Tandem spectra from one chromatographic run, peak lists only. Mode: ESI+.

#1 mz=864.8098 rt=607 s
59.061[24%]
88.115[10%]
133.086[12%]
184.077[66%]
777.570[43%]
806.559[100%]
806.588[29%]
847.611[30%]

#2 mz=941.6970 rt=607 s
856.590[3%]
941.701[100%]

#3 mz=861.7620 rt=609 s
59.062[3%]
184.067[2%]
564.499[7%]
573.466[1%]
575.476[1%]
575.509[2%]
576.510[4%]
577.521[4%]
676.638[1%]
861.755[100%]

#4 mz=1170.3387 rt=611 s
59.061[8%]
219.171[5%]
1170.324[100%]

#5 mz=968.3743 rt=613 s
88.074[4%]
88.113[39%]
100.117[6%]
968.364[100%]

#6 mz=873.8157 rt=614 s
573.487[16%]
574.490[26%]
575.501[54%]
576.505[100%]
577.517[13%]
578.520[23%]
599.501[33%]
600.503[75%]
601.519[5%]
602.519[10%]
838.731[4%]
856.743[48%]

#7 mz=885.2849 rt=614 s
201.163[6%]
251.246[9%]
339.305[10%]
537.505[13%]
551.505[48%]
563.502[31%]
564.500[10%]
575.524[30%]
576.503[16%]
580.813[33%]
580.833[15%]
581.824[33%]
588.487[13%]
599.495[34%]
611.503[19%]
612.880[3%]
612.898[7%]
613.892[20%]
867.741[4%]
885.288[100%]

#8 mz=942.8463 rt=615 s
88.114[7%]
100.111[3%]
374.212[3%]
942.839[100%]

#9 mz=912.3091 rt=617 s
566.520[1%]
577.519[1%]
578.520[2%]
590.510[1%]
606.853[2%]
607.854[24%]
608.857[23%]
609.873[13%]
610.867[12%]
611.877[13%]
612.887[9%]
612.917[1%]
613.888[6%]
637.503[1%]
912.311[100%]

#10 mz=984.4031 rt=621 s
88.073[1%]
88.112[11%]
603.543[2%]
924.292[5%]
984.394[100%]

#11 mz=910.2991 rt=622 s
565.507[3%]
565.532[2%]
604.826[3%]
605.841[12%]
606.848[20%]
607.855[18%]
608.855[16%]
609.847[1%]
609.869[8%]
610.868[7%]
611.869[6%]
611.898[1%]
612.888[5%]
623.502[1%]
910.301[100%]

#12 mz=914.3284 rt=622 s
608.856[4%]
609.864[38%]
610.870[42%]
611.877[31%]
612.883[18%]
613.891[9%]
914.324[100%]

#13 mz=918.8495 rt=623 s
612.883[8%]
613.888[100%]
614.894[22%]

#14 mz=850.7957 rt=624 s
549.472[8%]
550.492[5%]
551.498[27%]
552.504[41%]
553.507[40%]
575.498[25%]
576.503[73%]
577.510[100%]
578.515[7%]
579.531[10%]

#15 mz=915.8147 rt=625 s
609.864[6%]
610.871[65%]
611.877[100%]
612.883[69%]
613.887[25%]

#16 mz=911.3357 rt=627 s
605.839[9%]
606.847[82%]
607.852[100%]
608.861[95%]
609.866[81%]
610.869[59%]
611.879[42%]
612.882[27%]
613.887[8%]

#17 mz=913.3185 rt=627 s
607.854[4%]
608.860[30%]
609.866[35%]
610.871[30%]
611.878[20%]
612.884[12%]
613.890[6%]
913.321[100%]

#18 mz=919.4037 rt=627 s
612.885[5%]
613.892[60%]
614.895[100%]
615.897[10%]

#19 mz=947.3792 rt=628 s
88.111[2%]
947.388[100%]

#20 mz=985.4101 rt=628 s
88.075[1%]
88.114[10%]
985.398[100%]

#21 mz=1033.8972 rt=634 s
100.112[13%]
197.078[6%]
603.533[11%]
665.498[57%]
665.518[57%]
730.526[100%]
938.553[27%]
948.774[14%]
960.725[41%]
984.763[46%]
998.809[14%]
1000.808[28%]
1000.829[70%]
1016.807[42%]

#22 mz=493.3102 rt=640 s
60.085[6%]
102.127[100%]
103.131[20%]
103.141[6%]

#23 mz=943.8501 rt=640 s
59.063[4%]
605.547[3%]
608.842[1%]
628.544[1%]
638.908[2%]
639.913[3%]
640.920[3%]
641.917[1%]
858.767[11%]
926.787[2%]
943.841[100%]

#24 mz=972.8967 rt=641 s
83.085[1%]
88.114[4%]
100.114[4%]
604.537[1%]
621.284[3%]
887.740[3%]
914.778[2%]
955.634[2%]
955.697[1%]
972.887[100%]

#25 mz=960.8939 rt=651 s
112.080[6%]
437.214[13%]
647.477[21%]
673.520[42%]
675.543[58%]
737.638[16%]
900.731[18%]
925.769[6%]
925.803[43%]
943.753[19%]
943.777[17%]
943.818[21%]
960.896[100%]

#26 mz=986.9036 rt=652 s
88.112[26%]
100.118[8%]
137.042[18%]
872.802[34%]
926.714[47%]
986.903[100%]

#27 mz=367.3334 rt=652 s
81.073[8%]
88.112[43%]
89.121[33%]
149.135[5%]
201.047[6%]
202.051[6%]
229.199[13%]
266.157[14%]
279.087[21%]
280.100[100%]

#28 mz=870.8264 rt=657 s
184.071[2%]
579.537[2%]
580.540[11%]
581.540[31%]
582.542[36%]
583.547[24%]
783.571[7%]
783.606[2%]
870.828[100%]

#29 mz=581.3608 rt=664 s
88.108[2%]
461.170[2%]
581.368[100%]

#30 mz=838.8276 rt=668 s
537.526[39%]
551.501[37%]
565.560[100%]
579.539[18%]
593.590[7%]
653.560[10%]
761.518[12%]
821.784[8%]

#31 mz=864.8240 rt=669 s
563.545[18%]
565.555[32%]
577.518[11%]
579.524[10%]
579.546[6%]
591.570[100%]
806.569[7%]
847.814[7%]
847.849[5%]
864.837[53%]

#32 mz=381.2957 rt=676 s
59.062[7%]
260.967[15%]
260.983[8%]
320.946[100%]
381.296[66%]

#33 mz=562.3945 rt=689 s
88.113[100%]
102.132[6%]

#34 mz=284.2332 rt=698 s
88.112[59%]
89.059[14%]
133.083[8%]
133.089[18%]
163.968[6%]
201.125[10%]
239.150[100%]
267.141[74%]
284.233[55%]

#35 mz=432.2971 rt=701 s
88.113[12%]
102.130[25%]
119.087[40%]
135.078[5%]
371.961[7%]
379.918[15%]
415.213[100%]

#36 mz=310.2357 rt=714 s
88.111[69%]
102.131[15%]
107.964[30%]
125.073[16%]
133.983[4%]
166.130[14%]
182.055[10%]
209.098[37%]
225.003[16%]
225.201[5%]
237.109[6%]
249.975[46%]
265.126[48%]
265.996[54%]
293.190[100%]

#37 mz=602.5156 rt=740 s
88.075[9%]
88.112[100%]
525.216[17%]

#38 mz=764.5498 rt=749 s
88.114[4%]
102.127[17%]
579.534[100%]
617.164[5%]
623.503[30%]

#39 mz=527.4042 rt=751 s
100.113[6%]
357.148[3%]
365.106[31%]
442.120[5%]
527.407[100%]

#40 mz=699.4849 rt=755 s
579.531[14%]
601.513[20%]
699.491[100%]

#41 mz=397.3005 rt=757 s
59.065[17%]
88.112[20%]
102.130[15%]
232.972[6%]
258.939[29%]
276.934[42%]
276.963[18%]
336.970[100%]
337.056[7%]

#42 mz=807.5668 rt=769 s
184.073[11%]
185.076[1%]
624.507[1%]
722.483[7%]
744.460[9%]
807.571[100%]

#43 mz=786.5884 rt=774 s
184.073[14%]
207.996[2%]
619.521[1%]
645.483[1%]
699.500[3%]
786.597[100%]

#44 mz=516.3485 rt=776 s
57.072[2%]
102.127[5%]
133.089[2%]
359.200[13%]
472.039[4%]
481.034[5%]
516.353[100%]

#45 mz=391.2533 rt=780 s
113.132[4%]
149.023[100%]
167.034[18%]
261.148[5%]
279.159[16%]

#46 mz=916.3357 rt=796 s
610.869[4%]
611.876[30%]
612.884[28%]
613.895[10%]
916.339[100%]

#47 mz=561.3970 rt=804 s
544.127[3%]
561.391[100%]

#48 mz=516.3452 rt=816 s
359.202[9%]
471.332[5%]
516.351[100%]

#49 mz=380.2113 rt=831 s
98.973[10%]
102.128[88%]
118.972[8%]
195.122[5%]
227.051[11%]
259.939[70%]
279.090[76%]
283.880[6%]
301.876[79%]
319.874[100%]
319.903[31%]
320.020[19%]
320.137[12%]
363.309[70%]
380.213[68%]

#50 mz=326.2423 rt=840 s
88.111[78%]
89.114[13%]
107.963[4%]
107.971[7%]
265.954[48%]
266.966[51%]
309.231[12%]
326.246[100%]

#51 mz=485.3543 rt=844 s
88.115[5%]
102.129[8%]
485.353[100%]

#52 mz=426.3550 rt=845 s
83.087[7%]
88.113[27%]
100.112[12%]
138.059[1%]
288.926[5%]
314.933[7%]
339.203[6%]
426.351[100%]

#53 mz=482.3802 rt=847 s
83.086[1%]
88.114[2%]
89.117[1%]
100.113[6%]
297.087[4%]
339.149[5%]
397.198[5%]
413.254[1%]
421.989[2%]
465.384[4%]
465.410[3%]
482.383[100%]

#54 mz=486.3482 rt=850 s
88.114[11%]
269.102[4%]
486.355[100%]

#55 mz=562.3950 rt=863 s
88.115[12%]
501.936[4%]
502.042[3%]
504.188[10%]
562.403[100%]

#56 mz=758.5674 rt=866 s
184.073[15%]
758.567[100%]

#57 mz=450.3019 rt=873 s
59.062[31%]
88.110[6%]
365.105[100%]

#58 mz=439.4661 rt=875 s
88.112[72%]
89.115[15%]
100.114[9%]
102.126[24%]
251.126[22%]
352.222[18%]
352.358[26%]
357.143[44%]
378.953[18%]
379.062[27%]
379.140[100%]
379.246[9%]
421.339[38%]

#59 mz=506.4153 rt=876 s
88.113[44%]
102.128[9%]
116.145[100%]
256.996[5%]

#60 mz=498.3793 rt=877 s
88.116[40%]
301.137[11%]
344.938[19%]
372.960[16%]
372.976[44%]
372.990[8%]
413.186[17%]
413.266[100%]
481.477[13%]

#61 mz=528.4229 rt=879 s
88.109[2%]
102.128[15%]
185.150[10%]
365.116[9%]
366.118[7%]
511.155[11%]
528.424[100%]

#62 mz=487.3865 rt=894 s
89.116[100%]

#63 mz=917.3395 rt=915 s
611.878[3%]
612.884[51%]
613.892[28%]
917.344[100%]

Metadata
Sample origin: Rattus norvegicus
Sample: method: positive mode; treatment: rest (no exercise); strain: low capacity runner (LCR); material: isolated skeletal muscle mitochondria (gastrocnemius)
Dataset: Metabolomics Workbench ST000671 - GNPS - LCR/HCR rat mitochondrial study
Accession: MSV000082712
